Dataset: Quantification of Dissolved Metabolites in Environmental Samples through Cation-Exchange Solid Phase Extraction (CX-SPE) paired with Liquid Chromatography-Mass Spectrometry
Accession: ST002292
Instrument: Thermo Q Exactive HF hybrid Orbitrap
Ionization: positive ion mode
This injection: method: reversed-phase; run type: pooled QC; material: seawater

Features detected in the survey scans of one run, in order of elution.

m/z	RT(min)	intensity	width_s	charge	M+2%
318.301	9.18	6.5e4	4	-	-
222.541	9.18	5.8e4	9	-	-
261.149	9.18	4.6e4	4	-	-
334.234	9.18	8.3e4	5	-	-
431.192	9.20	1.3e5	4	-	-
289.176	9.20	1.0e5	5	-	-
448.218	9.20	2.9e5	3	1	-
331.133	9.20	2.5e5	6	1	-
476.250	9.20	1.8e5	3	1	-
440.171	9.20	1.7e5	5	1	-
295.191	9.20	1.7e5	5	1	-
468.203	9.20	6.7e4	4	-	-
227.064	9.20	5.9e4	14	-	-
208.099	9.20	5.5e4	3	-	-
259.166	9.20	5.5e4	5	-	-
169.017	9.20	5.0e4	199	-	-
255.586	9.21	5.2e4	2	-	-
311.158	9.21	5.2e4	4	-	-
372.160	9.21	4.9e4	5	-	-
453.174	9.22	9.8e4	3	-	-
288.254	9.22	5.5e4	3	-	-
269.175	9.22	4.9e4	4	-	-
274.993	9.22	7.1e4	296	-	-
209.573	9.22	4.8e4	33	-	-
183.989	9.23	4.6e4	6	-	-
124.041	9.24	1.2e5	13	-	-
188.564	9.25	4.1e5	11	-	-
437.044	9.26	7.2e4	5	1	27
95.050	9.27	3.9e5	35	-	-
333.206	9.28	6.0e4	4	-	-
222.542	9.29	5.8e4	8	-	-
460.270	9.29	5.8e4	4	-	-
415.212	9.29	6.6e4	3	-	-
102.041	9.30	7.1e4	3	-	-
460.195	9.31	1.5e5	6	1	-
167.070	9.31	4.6e4	33	-	-
192.062	9.31	1.4e5	415	-	-
348.217	9.32	6.2e4	3	-	-
199.988	9.32	1.7e5	96	-	-
272.259	9.33	4.3e5	4	1	-
114.039	9.33	7.6e4	17	-	-
254.248	9.33	4.9e4	4	-	-
102.092	9.33	1.6e5	4	-	-
222.543	9.33	5.1e4	3	-	-
275.118	9.34	1.1e5	3	-	-
343.133	9.36	4.8e4	5	-	-
526.208	9.36	4.5e4	4	-	-
278.248	9.37	2.4e5	10	-	-
274.036	9.37	8.2e4	5	-	-
332.222	9.37	7.5e4	3	-	-
304.191	9.37	1.6e5	4	1	-
498.177	9.37	1.1e5	5	1	-
257.168	9.37	7.7e4	7	-	-
418.238	9.37	6.2e4	5	-	-
253.123	9.38	1.9e5	3	1	-
243.196	9.39	6.6e4	3	-	-
247.170	9.39	4.7e4	5	-	-
102.092	9.41	1.8e5	4	-	-
348.217	9.42	3.2e5	3	1	-
124.041	9.42	1.3e5	5	-	-
242.177	9.42	1.2e5	8	-	-
222.584	9.42	8.5e4	3	-	-
222.542	9.42	6.0e4	10	-	-
202.070	9.42	4.6e4	2	-	-
265.123	9.42	4.0e5	3	1	-
237.128	9.42	1.5e5	3	-	-
170.097	9.42	1.0e5	13	-	-
328.191	9.42	7.3e4	3	-	-
376.249	9.42	6.7e4	4	-	-
288.254	9.43	2.6e5	4	1	-
174.034	9.43	7.2e4	253	-	-
331.191	9.43	6.5e4	5	-	-
305.115	9.43	5.5e4	3	-	-
94.546	9.43	1.1e5	14	-	-
169.009	9.43	8.1e4	334	-	-
102.041	9.43	6.8e4	8	-	-
209.077	9.44	1.2e5	5	-	-
279.251	9.44	4.6e4	10	-	-
188.564	9.45	4.0e5	8	-	-
279.232	9.45	5.4e4	4	-	-
222.543	9.45	5.3e4	4	-	-
392.244	9.46	2.9e5	3	1	-
301.180	9.46	2.1e5	3	1	-
437.175	9.46	1.4e5	4	1	-
472.213	9.46	1.2e5	4	1	-
336.254	9.46	6.1e4	21	-	-
297.243	9.46	4.9e4	5	-	-
488.226	9.47	3.5e5	6	1	-
226.053	9.47	6.1e4	91	-	-
307.106	9.47	4.6e4	5	-	-
447.200	9.48	1.1e5	6	-	-
284.238	9.48	4.5e4	41	-	-
124.041	9.49	1.1e5	5	-	-
436.270	9.49	1.3e5	3	1	-
299.164	9.49	5.4e4	3	-	-
166.065	9.50	1.3e5	348	-	-
111.021	9.50	3.2e5	4	-	-
410.052	9.50	1.2e5	4	-	-
438.191	9.50	4.9e4	3	-	-
410.160	9.51	8.1e4	4	-	-
